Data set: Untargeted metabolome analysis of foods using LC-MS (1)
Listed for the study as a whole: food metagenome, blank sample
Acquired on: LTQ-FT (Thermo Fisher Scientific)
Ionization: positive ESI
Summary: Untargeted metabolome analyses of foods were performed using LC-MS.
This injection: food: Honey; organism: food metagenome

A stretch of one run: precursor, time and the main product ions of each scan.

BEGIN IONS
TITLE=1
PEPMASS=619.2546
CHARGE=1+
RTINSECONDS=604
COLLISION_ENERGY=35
258.2448 27
259.1372 67
260.1631 59
295.2786 47
319.2422 36
337.2399 47
355.2964 54
367.2822 52
385.0756 83
421.2060 67
422.2065 82
438.3608 38
439.0522 33
457.3923 81
499.3758 82
503.2750 80
517.2580 105
521.6885 34
529.1370 107
529.8369 49
539.4515 33
547.3223 304
565.1183 132
583.3021 908
584.3644 31
597.2639 52
600.2525 39
601.3448 999
END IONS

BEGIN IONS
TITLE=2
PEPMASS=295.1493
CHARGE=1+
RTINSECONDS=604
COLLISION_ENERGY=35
162.1224 21
211.0590 52
241.0543 35
259.1391 999
277.1327 600
286.0391 42
286.7725 29
END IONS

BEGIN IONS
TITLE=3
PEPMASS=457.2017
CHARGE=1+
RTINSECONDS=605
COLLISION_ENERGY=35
211.1640 24
241.1174 27
259.1259 109
260.1606 36
277.2551 25
295.1522 29
337.2737 36
355.2447 24
367.2080 21
385.2997 55
403.2862 109
421.1696 702
422.3061 26
439.2264 999
448.0722 55
END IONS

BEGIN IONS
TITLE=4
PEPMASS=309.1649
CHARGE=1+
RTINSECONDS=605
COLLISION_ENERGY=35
226.1261 175
274.1772 303
291.3413 102
292.1818 999
301.0537 66
END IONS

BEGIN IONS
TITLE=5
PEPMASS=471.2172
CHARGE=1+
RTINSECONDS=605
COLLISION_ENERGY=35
146.9462 22
225.1585 109
226.0952 54
273.1346 90
274.1348 53
291.1854 50
292.2774 21
309.2676 67
310.2516 48
382.2502 21
390.9861 31
417.2415 143
418.2290 173
430.0984 36
435.2892 466
436.2612 522
445.0489 57
453.2568 999
454.3076 927
463.0461 65
END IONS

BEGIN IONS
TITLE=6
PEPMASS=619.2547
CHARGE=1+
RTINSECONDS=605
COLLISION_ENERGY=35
242.2673 32
259.0490 45
260.1383 42
295.2193 29
337.1302 64
355.1527 47
367.3105 30
385.2771 51
403.2635 70
404.2931 24
421.0496 82
422.2501 59
438.9576 68
457.3632 118
486.3253 43
499.3398 69
503.3215 51
517.3165 41
529.1921 107
539.4097 55
547.1575 206
564.3199 31
565.2180 272
583.2318 999
600.7941 180
601.4097 998
605.2311 29
607.0921 23
END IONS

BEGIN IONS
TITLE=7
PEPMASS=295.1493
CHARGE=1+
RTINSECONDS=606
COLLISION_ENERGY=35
133.0706 21
211.1374 51
241.0806 40
259.1235 999
260.1863 23
277.1455 643
END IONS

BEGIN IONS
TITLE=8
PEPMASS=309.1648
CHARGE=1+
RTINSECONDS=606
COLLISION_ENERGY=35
225.1431 34
226.1997 149
273.1416 26
274.1485 291
291.1675 123
292.1750 999
301.0066 27
END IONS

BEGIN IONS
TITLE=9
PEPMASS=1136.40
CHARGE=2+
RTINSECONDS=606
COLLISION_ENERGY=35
1714.0309 45
1716.5505 130
1844.5575 75
1874.9447 57
1890.9117 44
1905.0927 56
1910.7916 64
1921.5739 184
1923.4061 45
1924.9791 680
1931.8170 112
1950.3121 109
1951.0421 45
1952.4471 53
1960.3757 458
1970.2728 441
1974.7223 187
1976.6659 115
1978.5172 193
1980.6783 79
1984.1290 168
1985.7482 119
1988.3170 63
1990.1429 58
1991.2733 62
1996.8187 294
1998.3390 42
1999.6915 999
END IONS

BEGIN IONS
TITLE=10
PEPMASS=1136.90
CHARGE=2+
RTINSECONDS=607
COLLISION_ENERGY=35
1055.3440 36
1822.7795 88
1892.0375 107
1900.5959 62
1903.6833 31
1910.4449 77
1919.0424 41
1922.9387 79
1931.7439 53
1938.7488 45
1945.1188 31
1949.7328 60
1958.9226 95
1962.2057 141
1963.3124 150
1968.4564 106
1970.8602 68
1971.9904 52
1976.2209 265
1982.6786 161
1987.6349 33
1989.2184 41
1989.9357 50
1990.9879 95
1991.7386 55
1994.2791 68
1996.3215 60
1999.9623 999
END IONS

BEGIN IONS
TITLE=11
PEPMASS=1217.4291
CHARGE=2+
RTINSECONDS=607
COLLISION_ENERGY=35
810.7094 25
1135.1577 30
1296.8597 58
1877.8075 44
1894.9554 178
1910.6844 58
1929.6770 79
1933.6145 30
1940.7820 106
1942.6542 28
1944.1823 27
1945.0338 27
1948.7867 97
1961.1913 59
1969.1390 59
1970.0129 67
1972.1252 27
1972.8280 193
1976.9188 73
1978.1423 31
1979.1635 150
1980.3541 999
1985.4152 26
1988.3674 87
1991.1942 125
1996.4100 49
1997.6106 98
1998.4089 77
END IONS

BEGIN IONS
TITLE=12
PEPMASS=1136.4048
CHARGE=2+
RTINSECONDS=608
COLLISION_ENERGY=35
1458.9575 76
1630.5073 242
1783.1125 90
1794.4384 100
1836.0883 338
1839.1989 66
1912.5858 46
1914.5026 352
1931.5492 43
1943.6246 152
1945.4044 111
1952.7498 999
1956.4637 176
1959.5183 102
1961.3300 117
1964.6879 69
1965.6755 69
1966.5472 74
1971.8718 117
1974.3490 98
1976.1366 670
1980.2946 116
1981.9338 106
1984.7820 434
1990.4755 349
1992.7424 73
1994.0295 132
1999.7864 52
END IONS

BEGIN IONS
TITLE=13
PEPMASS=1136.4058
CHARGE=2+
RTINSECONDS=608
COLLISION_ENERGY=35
1117.1934 77
1783.1541 150
1789.6155 89
1799.4862 426
1822.3348 264
1882.2496 179
1890.0168 217
1891.2789 155
1903.6298 139
1904.4773 374
1929.4998 92
1932.2655 93
1942.0118 93
1946.1656 237
1948.7966 743
1958.8478 60
1959.8446 149
1962.0568 999
1966.9691 178
1968.8468 97
1970.9330 403
1974.3090 74
1979.3209 155
1991.3336 153
1993.0526 358
1996.2892 121
1998.6713 962
1999.3075 339
END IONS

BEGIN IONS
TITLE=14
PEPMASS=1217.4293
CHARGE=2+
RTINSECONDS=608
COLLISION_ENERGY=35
1799.0538 48
1878.7340 136
1884.4954 236
1903.1842 421
1923.6417 75
1948.1305 66
1957.1051 57
1963.9437 209
1964.5717 412
1965.7463 69
1968.9557 547
1969.7122 90
1971.4684 999
1972.0985 91
1977.6503 151
1980.2821 174
1981.5359 207
1985.6603 261
1987.2600 58
1989.3287 50
1990.5969 368
1991.2882 58
1992.6980 260
1994.3385 158
1995.0345 77
1997.4613 71
1998.5160 751
1999.6293 93
END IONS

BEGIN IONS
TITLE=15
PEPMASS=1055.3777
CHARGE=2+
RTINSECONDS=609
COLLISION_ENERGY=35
1839.6620 32
1905.1698 85
1917.8567 98
1928.4388 54
1933.1932 69
1934.1866 60
1945.6913 320
1948.8058 22
1953.0009 44
1955.8036 390
1957.3995 267
1962.9847 59
1966.9504 41
1972.9779 112
1973.6830 999
1977.7229 24
1981.6349 78
1982.2410 90
1983.9459 337
1985.7317 61
1986.6213 444
1988.9122 160
1991.3427 65
1992.8333 64
1993.6793 571
1995.0847 107
1996.3864 661
1998.4225 619
END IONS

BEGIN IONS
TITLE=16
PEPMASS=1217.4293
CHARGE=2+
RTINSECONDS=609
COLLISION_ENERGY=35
1756.1653 47
1800.8427 47
1878.7214 276
1898.2556 42
1912.0809 999
1914.1705 196
1922.8610 194
1939.4045 42
1956.0408 92
1957.0070 146
1960.2361 70
1962.7067 110
1963.5178 112
1967.1033 153
1968.5608 88
1970.5878 571
1973.9866 285
1978.3751 228
1979.1112 135
1981.6320 44
1982.4462 127
1983.6302 52
1987.7281 51
1989.3313 136
1990.1615 45
1991.5135 83
1993.2745 143
1998.3439 247
END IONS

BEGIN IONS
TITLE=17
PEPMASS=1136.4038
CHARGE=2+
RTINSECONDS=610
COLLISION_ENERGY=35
1790.7572 184
1802.2113 55
1825.5065 86
1891.8461 164
1905.8890 47
1907.1370 114
1909.6063 70
1942.8151 302
1943.4882 92
1945.8282 96
1949.5543 74
1953.3678 98
1954.6891 999
1957.7985 259
1959.4449 103
1969.7841 180
1970.4911 108
1971.6083 46
1973.6252 88
1981.8947 119
1983.2542 47
1984.8026 151
1986.6932 71
1988.6849 259
1991.3546 92
1995.8561 56
1997.6376 248
1999.8768 52
END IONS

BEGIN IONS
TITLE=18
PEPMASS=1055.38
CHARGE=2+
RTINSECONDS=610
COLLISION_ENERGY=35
1265.0823 21
1832.0997 262
1870.7045 42
1873.1169 22
1878.7102 22
1911.2605 105
1913.8197 51
1926.2181 28
1930.9296 231
1941.1639 105
1942.4852 91
1946.1844 72
1947.8929 23
1954.4274 40
1959.6345 66
1969.0492 23
1971.1047 24
1972.1746 999
1978.8810 111
1979.8104 74
1981.8461 51
1986.8541 43
1990.6965 120
1992.9579 26
1993.8812 45
1994.8802 103
1997.5710 115
1998.3572 96
END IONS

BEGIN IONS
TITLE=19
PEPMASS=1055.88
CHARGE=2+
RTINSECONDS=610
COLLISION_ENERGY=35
974.2828 34
1134.9312 41
1458.9181 85
1620.6307 60
1782.4137 33
1783.1663 49
1877.4806 49
1897.0242 42
1901.8563 147
1907.5343 32
1929.5531 47
1943.2556 159
1945.0524 37
1947.7111 43
1956.0424 112
1960.3707 999
1962.7365 45
1963.8098 50
1969.7655 620
1970.5680 60
1975.5038 126
1976.1667 31
1978.2990 278
1987.5676 198
1990.2499 78
1990.9060 460
1992.6189 226
1997.6244 84
END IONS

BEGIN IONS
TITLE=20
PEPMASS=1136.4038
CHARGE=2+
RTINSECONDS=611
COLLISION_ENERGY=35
648.8421 61
1055.3596 72
1296.5807 76
1794.9432 63
1801.3347 41
1854.2350 59
1892.0226 103
1924.1134 85
1928.8070 48
1930.8221 51
1944.4586 999
1960.8939 320
1961.9948 114
1963.2180 79
1965.3684 90
1971.6160 79
1975.3655 648
1978.7250 316
1982.3536 336
1983.8157 188
1984.9294 88
1986.4034 272
1988.8136 736
1989.5814 260
1993.7872 286
1995.5802 403
1998.1835 169
1999.7377 74
END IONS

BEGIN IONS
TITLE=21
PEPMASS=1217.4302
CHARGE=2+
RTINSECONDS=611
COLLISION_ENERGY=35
1790.5289 129
1885.4324 61
1887.2811 48
1899.6451 54
1907.5784 55
1912.1794 262
1914.0511 175
1915.5101 165
1923.4481 505
1934.8693 41
1937.1194 41
1940.9850 61
1949.9905 42
1959.3871 28
1960.2211 43
1961.0701 350
1965.2113 121
1967.4945 41
1973.1658 999
1976.5818 587
1978.0725 34
1979.2521 64
1982.2478 37
1990.7081 29
1993.2616 37
1995.7328 339
1998.7867 115
1999.9691 186
END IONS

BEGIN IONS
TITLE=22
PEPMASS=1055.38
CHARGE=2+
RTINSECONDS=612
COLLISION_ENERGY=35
1802.7689 46
1830.0201 79
1849.4822 25
1875.0573 37
1904.7467 28
1908.2029 22
1912.7782 31
1914.8861 34
1923.1740 180
1926.9436 393
1934.0809 82
1948.5758 20
1950.9406 39
1955.4303 36
1957.0719 31
1962.1178 42
1965.8704 136
1968.1310 28
1971.3607 120
1973.9935 22
1985.3719 72
1987.9792 191
1988.9431 51
1994.9347 999
1996.0135 25
1998.9562 44
1999.9753 20
END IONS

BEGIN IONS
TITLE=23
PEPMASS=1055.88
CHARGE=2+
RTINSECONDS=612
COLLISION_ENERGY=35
810.7314 35
972.8784 68
1134.6720 59
1297.0521 63
1458.4371 56
1459.0392 88
1620.8522 97
1782.8762 36
1887.0890 83
1891.4192 132
1894.5890 44
1918.3191 68
1931.0800 58
1944.4330 44
1947.5339 120
1948.7477 118
1949.5648 84
1954.1434 50
1954.9030 150
1962.9515 75
1966.2015 51
1968.8665 146
1974.0953 41
1981.1188 856
1988.1189 43
1988.7211 248
1994.3743 999
1997.8123 82
END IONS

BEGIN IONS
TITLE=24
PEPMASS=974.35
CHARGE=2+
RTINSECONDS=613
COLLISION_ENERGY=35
501.2453 81
730.3098 34
812.6308 51
907.7595 55
914.0921 36
932.1470 50
952.4340 47
955.7020 36
1135.0089 65
1800.3097 120
1845.1630 35
1887.9647 999
1889.0822 41
1894.4862 233
1896.6471 111
1900.9163 162
1910.0602 229
1913.3038 114
1914.0183 229
1922.8572 226
1925.8381 967
1930.8876 35
1931.7198 233
1935.0007 36
1936.5046 36
1939.3997 135
1943.3202 110
1947.5437 120
END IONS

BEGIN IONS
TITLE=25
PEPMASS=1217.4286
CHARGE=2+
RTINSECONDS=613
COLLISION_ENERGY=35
1136.3250 30
1832.0609 31
1870.1066 26
1881.1100 34
1903.5450 73
1908.6433 33
1945.0607 21
1946.7216 252
1948.4550 34
1951.7765 104
1970.8871 27
1976.6329 70
1978.2039 42
1982.4070 52
1987.2418 65
1990.5865 85
1993.3756 85
1994.1053 999
END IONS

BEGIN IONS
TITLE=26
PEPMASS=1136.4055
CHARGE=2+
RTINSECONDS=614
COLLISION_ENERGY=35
1120.3440 44
1296.6959 67
1297.6147 47
1458.9921 68
1782.5780 63
1783.2460 41
1792.5237 35
1877.7855 69
1900.9573 289
1926.0227 137
1928.9293 70
1937.9076 74
1941.9176 46
1946.3640 81
1949.9301 195
1952.0931 60
1955.8357 38
1957.0223 508
1960.0165 198
1966.3873 46
1970.0038 52
1972.5388 33
1979.1584 999
1979.8679 57
1984.3278 235
1994.3651 83
1994.9784 209
1997.0582 36
END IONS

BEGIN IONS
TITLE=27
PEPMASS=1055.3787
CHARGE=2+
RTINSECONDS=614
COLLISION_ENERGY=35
974.1841 85
1297.0582 81
1458.8348 184
1620.7825 252
1694.0349 92
1782.9969 137
1825.2628 335
1827.6532 195
1884.6760 176
1904.1243 107
1936.2599 178
1941.4124 211
1944.8549 238
1949.2738 113
1959.9093 85
1963.2289 98
1965.7766 999
1971.8118 150
1973.1917 322
1974.4690 176
1976.4252 223
1978.2385 114
1980.2394 182
1984.8738 159
1986.8644 745
1989.8972 112
1993.3577 532
1997.3014 114
END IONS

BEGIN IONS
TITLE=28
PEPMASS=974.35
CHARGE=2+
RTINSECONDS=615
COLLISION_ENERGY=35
1851.1842 135
1857.9095 45
1868.3616 31
1879.5486 34
1885.5574 98
1886.9592 23
1901.2396 32
1906.6820 36
1920.0299 24
1920.7980 27
1930.9606 265
1934.9181 52
1937.9128 20
1939.7600 161
1941.0125 36
1943.6371 159
1945.0090 999
END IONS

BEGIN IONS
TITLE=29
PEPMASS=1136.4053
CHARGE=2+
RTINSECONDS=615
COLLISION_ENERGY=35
648.9832 37
810.6080 35
1055.7520 93
1296.9834 69
1783.2004 67
1889.0515 57
1893.1565 33
1899.0302 58
1915.5594 50
1917.7887 159
1928.4192 229
1943.1833 63
1944.6049 70
1946.0505 36
1953.3749 49
1954.5470 309
1956.6320 80
1958.9988 41
1963.6199 34
1970.1843 127
1972.0963 73
1980.0463 113
1983.7985 141
1984.9891 74
1987.2878 129
1988.8568 999
1990.5378 53
1998.5339 157
END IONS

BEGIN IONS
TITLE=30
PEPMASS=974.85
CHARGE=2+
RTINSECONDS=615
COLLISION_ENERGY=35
486.8093 177
810.9590 149
954.5369 118
956.5272 174
1134.9377 886
1296.2098 273
1296.8669 884
1458.5430 755
1459.1661 365
1620.6949 857
1621.4607 375
1638.4154 142
1723.8549 138
1731.1165 528
1782.9836 999
1800.7086 302
1801.3168 236
1843.6013 155
1865.6364 178
1872.1984 259
1900.8889 390
1923.6163 252
1930.6115 218
1931.8181 143
1934.0448 261
1942.6139 144
1946.2556 164
1947.9869 276
END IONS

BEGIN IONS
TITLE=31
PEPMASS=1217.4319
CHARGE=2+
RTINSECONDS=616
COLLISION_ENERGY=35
1743.9441 42
1819.3132 81
1821.9227 128
1843.3561 119
1848.5709 999
1873.5780 129
1886.1239 63
1888.6072 95
1902.6200 39
1903.5309 63
1925.1658 179
1928.9513 72
1930.9001 371
1932.8510 99
1934.8939 90
1956.9178 163
1957.9984 285
1959.4464 44
1962.7844 39
1972.1464 262
1975.1154 200
1977.8944 69
1983.7360 121
1987.8660 366
1990.5787 38
1994.7106 166
1995.7216 74
1996.8580 87
END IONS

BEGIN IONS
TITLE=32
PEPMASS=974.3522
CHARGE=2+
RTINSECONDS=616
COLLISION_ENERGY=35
704.3361 67
875.0330 158
920.5430 74
956.3806 103
1135.0651 181
1769.1892 92
1822.7327 500
1833.0492 658
1876.5042 98
1884.7230 113
1895.6642 211
1899.1456 64
1903.5201 729
1906.6415 80
1916.1277 787
1919.0809 75
1922.6603 131
1924.9113 451
1926.5839 999
1927.4918 257
1928.8123 130
1929.7214 85
1931.0941 66
1933.4022 128
1937.0209 377
1944.7130 188
1945.8575 100
1946.8513 71
END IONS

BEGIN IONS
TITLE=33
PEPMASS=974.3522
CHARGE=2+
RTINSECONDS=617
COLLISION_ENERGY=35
486.5436 78
648.5287 141
810.4238 53
884.1219 52
893.2449 117
1134.9248 428
1296.4010 95
1297.0026 585
1315.0756 59
1458.6710 726
1459.4164 90
1620.2550 172
1621.1222 537
1638.4915 97
1639.1681 51
1782.3645 82
1782.9879 437
1800.1522 57
1800.9020 351
1844.6273 71
1893.4935 81
1908.5807 211
1922.8790 374
1926.1125 999
1939.6678 163
1940.9226 52
1941.7122 183
1949.0043 110
END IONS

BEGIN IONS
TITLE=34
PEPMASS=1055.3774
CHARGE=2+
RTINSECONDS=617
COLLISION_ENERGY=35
973.8892 27
1134.7451 22
1135.7981 22
1297.2527 28
1460.0922 36
1620.8098 25
1621.9082 105
1788.7015 27
1796.4138 61
1902.7634 21
1909.5475 78
1923.6757 311
1927.8478 23
1943.0243 99
1945.3251 25
1946.1754 49
1954.8695 70
1962.8459 51
1964.4739 51
1965.9534 22
1970.8503 28
1971.7909 51
1973.8983 43
1976.7751 999
1980.9574 84
1994.0833 92
1997.9641 124
END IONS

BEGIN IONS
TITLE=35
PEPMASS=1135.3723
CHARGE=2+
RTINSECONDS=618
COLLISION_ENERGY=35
810.8895 236
972.8123 166
1055.6696 513
1297.1549 199
1459.5272 217
1620.9999 311
1621.9347 157
1728.1508 396
1844.2078 170
1856.0129 221
1903.5172 157
1920.6989 161
1922.0800 200
1925.8629 155
1928.7371 144
1938.9635 644
1945.8381 207
1947.0695 453
1950.6101 611
1965.3445 429
1967.0333 229
1969.6570 999
1975.0990 277
1976.3157 156
1986.7761 668
1989.0892 634
1990.1184 144
1996.7980 197
END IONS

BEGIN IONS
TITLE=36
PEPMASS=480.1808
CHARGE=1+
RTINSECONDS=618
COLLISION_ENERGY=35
282.1349 51
300.0941 49
318.2620 63
352.3412 25
382.2958 30
400.2328 260
418.3372 62
444.2404 357
462.1915 999
END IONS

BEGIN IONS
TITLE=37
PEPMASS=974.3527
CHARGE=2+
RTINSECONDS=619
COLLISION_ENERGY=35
560.0316 67
648.3091 48
810.5319 73
956.0798 41
1134.7811 143
1296.5997 176
1297.2087 131
1306.4061 42
1458.8817 261
1620.8097 274
1674.9426 54
1782.8353 149
1792.7893 45
1800.6312 95
1828.7740 243
1854.7762 37
1864.4392 42
1882.6024 68
1897.4911 41
1907.1227 425
1912.8959 118
1924.8126 89
1925.5409 274
1932.3518 78
1934.9369 97
1937.7955 86
1939.2152 41
1940.5179 999
END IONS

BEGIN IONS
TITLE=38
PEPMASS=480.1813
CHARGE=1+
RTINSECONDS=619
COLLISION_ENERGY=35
156.1044 23
282.1221 52
300.1646 58
318.2420 67
382.3304 25
400.2401 295
418.3298 74
444.1664 362
462.1614 999
END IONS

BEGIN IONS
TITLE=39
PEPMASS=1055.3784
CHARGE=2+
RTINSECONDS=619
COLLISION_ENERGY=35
1297.7939 117
1459.5930 80
1621.8390 84
1775.8619 354
1783.9757 83
1878.4191 99
1884.3934 123
1909.7704 116
1913.8590 907
1915.7655 100
1931.7336 282
1932.8885 75
1945.5817 77
1949.5096 697
1956.8790 244
1958.2396 100
1960.8138 189
1961.8658 124
1963.9890 369
1966.6237 279
1976.2385 183
1985.7291 999
1988.1554 78
1989.8131 96
1991.6774 80
1995.4091 374
1996.3934 233
1998.8702 129
END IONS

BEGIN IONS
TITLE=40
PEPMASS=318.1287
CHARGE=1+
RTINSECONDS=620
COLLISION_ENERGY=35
156.1194 31
190.0608 25
238.1159 53
272.2232 38
282.0514 381
300.1726 999
END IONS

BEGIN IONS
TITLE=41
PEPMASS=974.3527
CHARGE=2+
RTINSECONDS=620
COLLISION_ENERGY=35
486.7106 103
648.5279 58
810.5005 54
893.2239 69
893.9062 96
956.2759 56
957.0339 85
1134.8466 317
1135.7759 69
1296.8470 334
1297.7881 169
1458.5090 55
1459.1282 273
1459.9684 117
1620.8397 300
1621.8538 260
1783.0170 247
1783.9943 201
1796.4080 122
1801.2750 127
1802.0599 126
1812.5858 126
1853.4924 72
1858.2448 52
1886.7428 173
1890.4226 77
1893.4723 741
1922.9670 999
END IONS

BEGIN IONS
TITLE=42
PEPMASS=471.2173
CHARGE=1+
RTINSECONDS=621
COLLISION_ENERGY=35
225.2304 22
273.1477 45
291.1876 41
309.1088 97
369.2857 63
387.2323 60
391.2546 21
399.2448 24
417.1789 148
435.2228 427
453.3174 999
END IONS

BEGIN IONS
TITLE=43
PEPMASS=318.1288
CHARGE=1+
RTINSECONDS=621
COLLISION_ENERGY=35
156.0659 32
190.1520 26
238.1843 53
272.2693 26
282.0628 416
300.0923 999
END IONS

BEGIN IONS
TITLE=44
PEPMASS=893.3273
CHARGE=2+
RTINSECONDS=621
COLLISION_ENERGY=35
486.7463 36
574.1609 38
632.8232 51
662.9305 144
670.5587 56
710.2153 46
774.8317 43
785.0660 188
803.1089 70
809.1980 216
838.3936 57
856.4722 93
873.9570 60
874.9820 216
875.7365 43
884.6127 40
973.0899 214
1000.9406 52
1062.6552 35
1134.7311 41
1297.0811 209
1422.3759 47
1458.5187 78
1476.9572 40
1620.8010 35
1621.5099 43
1666.5875 32
1776.7616 999
END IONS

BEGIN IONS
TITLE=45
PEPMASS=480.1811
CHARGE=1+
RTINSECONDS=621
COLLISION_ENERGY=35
156.0151 24
282.1298 50
300.2139 42
318.1944 57
382.2560 42
400.2029 309
418.3258 57
444.1425 385
462.1875 999
END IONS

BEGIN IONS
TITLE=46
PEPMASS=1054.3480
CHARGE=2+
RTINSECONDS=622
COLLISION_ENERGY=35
974.2021 83
974.8179 107
1458.8365 97
1459.9939 87
1621.0269 66
1729.0897 74
1809.0189 84
1871.5739 120
1885.1947 81
1924.5471 112
1929.3459 354
1930.4215 762
1937.1583 566
1942.7947 61
1955.9031 197
1957.6073 178
1958.2487 119
1962.8679 69
1965.2257 121
1965.9572 66
1969.7404 91
1978.8082 320
1983.6029 108
1986.5164 506
1987.6971 487
1991.7777 999
1996.3458 239
1997.0945 67
END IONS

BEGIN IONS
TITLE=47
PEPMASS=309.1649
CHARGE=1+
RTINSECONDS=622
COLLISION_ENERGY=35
146.9071 32
225.1138 98
273.1451 268
291.1093 999
END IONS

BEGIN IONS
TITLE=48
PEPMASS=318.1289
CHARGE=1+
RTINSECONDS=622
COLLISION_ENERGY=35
156.0602 34
190.0280 32
238.1349 55
282.0429 408
300.0675 999
END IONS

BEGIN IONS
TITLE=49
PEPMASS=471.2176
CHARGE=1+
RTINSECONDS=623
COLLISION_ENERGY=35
225.2031 34
273.1156 39
291.2481 56
309.2567 92
369.2651 59
387.3378 53
391.3253 41
399.2930 35
417.2274 142
435.2013 486
453.2314 999
END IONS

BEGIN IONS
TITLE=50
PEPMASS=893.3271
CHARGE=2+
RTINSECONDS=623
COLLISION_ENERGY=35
408.4562 143
479.1610 757
486.5785 192
644.6469 234
713.3730 173
739.2572 138
776.4255 383
802.5340 679
810.7800 599
819.1191 412
824.8178 999
838.2001 405
856.3027 314
857.4088 348
865.4164 167
875.3736 269
878.2513 130
956.9807 299
973.1307 159
988.2383 489
1134.8164 862
1167.8982 470
1297.0480 515
1476.8094 176
1620.9417 958
1675.7814 181
1718.7533 221
1769.9313 137
END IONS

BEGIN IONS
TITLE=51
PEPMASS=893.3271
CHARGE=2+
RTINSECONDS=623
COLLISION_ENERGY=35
271.6358 48
648.9218 146
731.3754 23
802.9692 31
812.0526 27
812.7613 22
845.3032 31
875.4849 67
876.2562 67
972.3604 90
973.3231 40
1118.5736 37
1134.7428 450
1296.7651 472
1297.8273 51
1422.7443 31
1458.5389 283
1459.1564 704
1548.8542 66
1584.4608 51
1585.3400 64
1620.8229 806
1621.6322 214
1638.8282 778
1639.4481 63
1706.6960 29
1730.3724 119
1761.0331 999
END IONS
